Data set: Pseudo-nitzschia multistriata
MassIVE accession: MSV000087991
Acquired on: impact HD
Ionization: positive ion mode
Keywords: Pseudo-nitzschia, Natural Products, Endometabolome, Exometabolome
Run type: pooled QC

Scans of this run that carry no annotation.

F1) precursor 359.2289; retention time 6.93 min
- mz[87.9763] = 5
- mz[123.0044] = 7
- mz[137.0593] = 5
- mz[209.0532] = 8
- mz[357.2510] = 9
- mz[359.2276] = 100

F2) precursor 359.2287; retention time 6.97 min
- mz[87.9799] = 12
- mz[109.0242] = 6
- mz[111.0046] = 7
- mz[121.0657] = 6
- mz[123.0473] = 6
- mz[151.0443] = 6
- mz[209.0522] = 6
- mz[271.0965] = 5
- mz[357.2428] = 8
- mz[359.2278] = 100

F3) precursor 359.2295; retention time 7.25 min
- mz[87.9769] = 4
- mz[97.0230] = 11
- mz[109.0246] = 5
- mz[113.0206] = 6
- mz[123.0028] = 5
- mz[123.0427] = 5
- mz[137.0265] = 6
- mz[179.0776] = 5
- mz[357.2509] = 7
- mz[359.2285] = 100

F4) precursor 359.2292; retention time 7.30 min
- mz[87.9762] = 5
- mz[211.0712] = 7
- mz[359.2284] = 100

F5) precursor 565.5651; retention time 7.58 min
- mz[281.2770] = 15
- mz[282.2620] = 100
- mz[283.2682] = 16
- mz[299.2888] = 14
- mz[309.3115] = 13
- mz[310.2951] = 80
- mz[311.2973] = 23
- mz[327.3239] = 19
- mz[328.3237] = 6
- mz[563.3860] = 4

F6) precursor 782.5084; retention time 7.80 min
- mz[118.0847] = 13
- mz[122.0591] = 100
- mz[123.0618] = 13
- mz[125.0591] = 15
- mz[167.0747] = 34
- mz[181.0936] = 55
- mz[185.0901] = 65
- mz[199.1071] = 67
- mz[383.2325] = 35
- mz[782.5076] = 53

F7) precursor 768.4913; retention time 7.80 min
- mz[102.0873] = 29
- mz[108.0400] = 24
- mz[167.0758] = 67
- mz[185.0891] = 100
- mz[199.1071] = 36
- mz[369.2151] = 49
- mz[685.4376] = 42
- mz[765.4226] = 44
- mz[766.4316] = 26
- mz[768.4942] = 68

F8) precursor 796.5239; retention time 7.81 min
- mz[125.0591] = 19
- mz[132.1028] = 47
- mz[167.0743] = 15
- mz[181.0946] = 55
- mz[185.0885] = 29
- mz[199.1074] = 100
- mz[237.0896] = 13
- mz[383.2326] = 46
- mz[793.4443] = 28
- mz[796.5255] = 46

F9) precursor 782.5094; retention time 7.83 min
- mz[122.0594] = 77
- mz[125.0606] = 13
- mz[167.0755] = 43
- mz[181.0951] = 44
- mz[185.0900] = 72
- mz[186.0947] = 11
- mz[199.1074] = 100
- mz[383.2331] = 42
- mz[384.2410] = 13
- mz[782.5079] = 58

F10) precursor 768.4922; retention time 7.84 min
- mz[102.0875] = 24
- mz[167.0773] = 56
- mz[181.0940] = 33
- mz[185.0906] = 100
- mz[199.1082] = 26
- mz[369.2159] = 50
- mz[685.4371] = 28
- mz[686.4387] = 23
- mz[765.4207] = 38
- mz[768.4913] = 53

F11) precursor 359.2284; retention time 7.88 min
- mz[87.9765] = 17
- mz[122.0598] = 7
- mz[225.0833] = 5
- mz[357.1389] = 8
- mz[359.2295] = 100

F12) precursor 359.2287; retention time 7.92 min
- mz[87.9784] = 10
- mz[113.0232] = 4
- mz[209.0484] = 5
- mz[213.0883] = 4
- mz[251.0655] = 5
- mz[357.1360] = 7
- mz[357.2440] = 6
- mz[359.2296] = 100

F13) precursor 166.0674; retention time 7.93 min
- mz[83.0156] = 29
- mz[107.0187] = 8
- mz[109.0121] = 5
- mz[124.0505] = 100
- mz[148.0542] = 17

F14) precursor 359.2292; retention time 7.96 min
- mz[97.0234] = 5
- mz[123.0408] = 5
- mz[155.0352] = 5
- mz[279.0812] = 4
- mz[316.9141] = 4
- mz[357.2545] = 4
- mz[359.2287] = 100

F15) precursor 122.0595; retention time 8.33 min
- mz[79.0094] = 17
- mz[81.0229] = 5
- mz[95.0081] = 13
- mz[106.0254] = 40
- mz[107.0328] = 17
- mz[120.0438] = 19
- mz[122.0594] = 100

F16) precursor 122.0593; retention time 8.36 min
- mz[76.9938] = 5
- mz[79.0089] = 39
- mz[95.0072] = 7
- mz[96.0099] = 5
- mz[105.0069] = 10
- mz[106.0239] = 34
- mz[107.0333] = 37
- mz[120.0444] = 14
- mz[122.0599] = 100

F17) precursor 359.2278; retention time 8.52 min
- mz[87.9780] = 23
- mz[107.9268] = 6
- mz[123.0039] = 5
- mz[261.0866] = 5
- mz[313.1523] = 6
- mz[357.1428] = 5
- mz[359.2309] = 100

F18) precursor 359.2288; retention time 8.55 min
- mz[87.9769] = 18
- mz[102.0862] = 6
- mz[165.0224] = 6
- mz[197.0529] = 8
- mz[316.9103] = 8
- mz[357.1369] = 12
- mz[357.1820] = 5
- mz[357.2231] = 5
- mz[359.2287] = 100

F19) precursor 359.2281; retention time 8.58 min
- mz[87.9777] = 15
- mz[157.0733] = 4
- mz[165.0588] = 4
- mz[339.2243] = 4
- mz[357.1426] = 4
- mz[357.2475] = 3
- mz[359.2285] = 100

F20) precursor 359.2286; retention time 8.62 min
- mz[87.9774] = 6
- mz[172.9860] = 4
- mz[209.0573] = 4
- mz[357.1419] = 12
- mz[359.2276] = 100

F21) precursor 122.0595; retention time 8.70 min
- mz[76.9911] = 7
- mz[79.0085] = 23
- mz[81.0246] = 4
- mz[94.0223] = 4
- mz[95.0070] = 5
- mz[105.0053] = 5
- mz[106.0247] = 33
- mz[107.0322] = 20
- mz[120.0428] = 14
- mz[122.0595] = 100

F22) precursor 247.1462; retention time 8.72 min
- mz[65.9861] = 5
- mz[83.0159] = 4
- mz[107.0214] = 9
- mz[122.0567] = 6
- mz[124.0500] = 100
- mz[125.0519] = 12
- mz[148.0542] = 28
- mz[149.0522] = 3
- mz[165.0830] = 9
- mz[189.0857] = 4

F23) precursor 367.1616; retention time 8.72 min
- mz[177.0601] = 39
- mz[179.0389] = 54
- mz[181.0560] = 44
- mz[191.0409] = 37
- mz[195.0722] = 54
- mz[205.0238] = 36
- mz[209.0539] = 52
- mz[237.0889] = 100
- mz[365.1765] = 53
- mz[367.1622] = 44

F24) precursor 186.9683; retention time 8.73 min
- mz[86.0533] = 3
- mz[104.9523] = 100
- mz[105.9558] = 5
- mz[107.9275] = 6
- mz[158.0679] = 4
- mz[162.9628] = 16
- mz[164.9578] = 10

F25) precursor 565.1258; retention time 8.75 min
- mz[104.9518] = 32
- mz[172.9521] = 20
- mz[172.9893] = 5
- mz[184.8598] = 5
- mz[186.9687] = 59
- mz[247.1110] = 4
- mz[254.9639] = 27
- mz[268.9782] = 29
- mz[436.9653] = 10
- mz[565.1252] = 100

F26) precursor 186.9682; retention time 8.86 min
- mz[104.9521] = 100
- mz[162.9608] = 31
- mz[164.9597] = 12
- mz[172.9620] = 4
- mz[173.9773] = 4

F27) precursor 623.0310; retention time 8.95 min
- mz[331.9399] = 9
- mz[393.9594] = 23
- mz[413.9691] = 18
- mz[455.9805] = 19
- mz[475.9885] = 18
- mz[477.9860] = 33
- mz[540.0031] = 100
- mz[541.0064] = 11
- mz[558.0122] = 24
- mz[623.0320] = 94

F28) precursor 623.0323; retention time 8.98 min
- mz[393.9619] = 19
- mz[413.9673] = 14
- mz[415.9659] = 12
- mz[455.9817] = 16
- mz[475.9867] = 21
- mz[477.9841] = 40
- mz[540.0034] = 95
- mz[541.0045] = 12
- mz[558.0150] = 33
- mz[623.0316] = 100

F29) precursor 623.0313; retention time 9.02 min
- mz[393.9631] = 20
- mz[413.9694] = 13
- mz[415.9626] = 15
- mz[455.9815] = 16
- mz[475.9881] = 19
- mz[477.9835] = 31
- mz[540.0028] = 91
- mz[541.0035] = 10
- mz[558.0132] = 34
- mz[623.0314] = 100

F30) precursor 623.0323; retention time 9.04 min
- mz[393.9610] = 20
- mz[413.9680] = 13
- mz[415.9651] = 14
- mz[455.9815] = 19
- mz[475.9875] = 20
- mz[477.9846] = 39
- mz[540.0029] = 87
- mz[541.0057] = 13
- mz[558.0145] = 33
- mz[623.0327] = 100

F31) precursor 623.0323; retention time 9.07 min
- mz[393.9606] = 20
- mz[413.9677] = 13
- mz[415.9625] = 13
- mz[455.9796] = 19
- mz[475.9893] = 21
- mz[477.9847] = 33
- mz[540.0026] = 92
- mz[541.0039] = 11
- mz[558.0134] = 34
- mz[623.0320] = 100

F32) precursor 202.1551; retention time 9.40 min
- mz[98.9343] = 46
- mz[102.0510] = 54
- mz[116.9475] = 31
- mz[118.9300] = 36
- mz[128.9151] = 31
- mz[132.9318] = 48
- mz[134.9621] = 32
- mz[148.9449] = 100
- mz[176.9526] = 57
- mz[194.9645] = 47

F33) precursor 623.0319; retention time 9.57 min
- mz[393.9610] = 20
- mz[413.9683] = 12
- mz[415.9636] = 11
- mz[455.9804] = 18
- mz[475.9873] = 19
- mz[477.9842] = 35
- mz[540.0032] = 92
- mz[541.0047] = 10
- mz[558.0139] = 32
- mz[623.0319] = 100

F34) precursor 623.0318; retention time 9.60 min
- mz[331.9390] = 10
- mz[393.9611] = 19
- mz[415.9639] = 12
- mz[455.9803] = 15
- mz[475.9882] = 19
- mz[477.9838] = 32
- mz[540.0031] = 87
- mz[541.0058] = 12
- mz[558.0141] = 29
- mz[623.0321] = 100

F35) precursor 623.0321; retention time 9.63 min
- mz[393.9613] = 19
- mz[413.9683] = 12
- mz[415.9648] = 12
- mz[455.9804] = 15
- mz[475.9880] = 19
- mz[477.9842] = 36
- mz[540.0031] = 94
- mz[541.0059] = 10
- mz[558.0134] = 32
- mz[623.0325] = 100

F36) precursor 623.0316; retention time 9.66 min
- mz[393.9602] = 17
- mz[413.9689] = 13
- mz[415.9650] = 11
- mz[455.9805] = 17
- mz[475.9877] = 19
- mz[477.9845] = 34
- mz[540.0031] = 89
- mz[541.0053] = 10
- mz[558.0134] = 27
- mz[623.0314] = 100

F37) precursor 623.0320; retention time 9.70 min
- mz[393.9609] = 19
- mz[413.9675] = 11
- mz[415.9647] = 14
- mz[455.9812] = 20
- mz[475.9871] = 22
- mz[477.9843] = 37
- mz[540.0025] = 88
- mz[541.0069] = 10
- mz[558.0147] = 29
- mz[623.0311] = 100

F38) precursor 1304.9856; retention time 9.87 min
- mz[701.9662] = 100
- mz[702.9684] = 12
- mz[703.9610] = 57
- mz[704.9631] = 5
- mz[711.9468] = 10
- mz[724.9782] = 14
- mz[726.9725] = 4
- mz[1304.9907] = 11

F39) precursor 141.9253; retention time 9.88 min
- mz[88.9487] = 6
- mz[90.9047] = 6
- mz[96.9665] = 16
- mz[111.9830] = 19
- mz[112.9904] = 100
- mz[120.9676] = 6
- mz[126.0003] = 18
- mz[131.9401] = 6
- mz[136.9195] = 6
- mz[138.9835] = 16

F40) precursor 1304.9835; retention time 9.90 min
- mz[683.9668] = 8
- mz[701.9615] = 100
- mz[702.9727] = 19
- mz[703.9601] = 42
- mz[711.9666] = 16
- mz[724.9816] = 10
- mz[726.9881] = 9
- mz[1304.9856] = 4

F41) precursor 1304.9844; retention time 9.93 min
- mz[683.9591] = 7
- mz[685.9520] = 4
- mz[701.9642] = 100
- mz[702.9548] = 8
- mz[703.9628] = 40
- mz[704.9582] = 8
- mz[711.9523] = 8
- mz[713.9614] = 4
- mz[724.9825] = 12
- mz[1304.9685] = 8

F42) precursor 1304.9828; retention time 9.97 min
- mz[681.9489] = 6
- mz[683.9498] = 14
- mz[685.9615] = 5
- mz[701.9620] = 100
- mz[702.9654] = 15
- mz[703.9594] = 68
- mz[704.9747] = 10
- mz[724.9768] = 9
- mz[726.9852] = 6
- mz[1304.9874] = 11
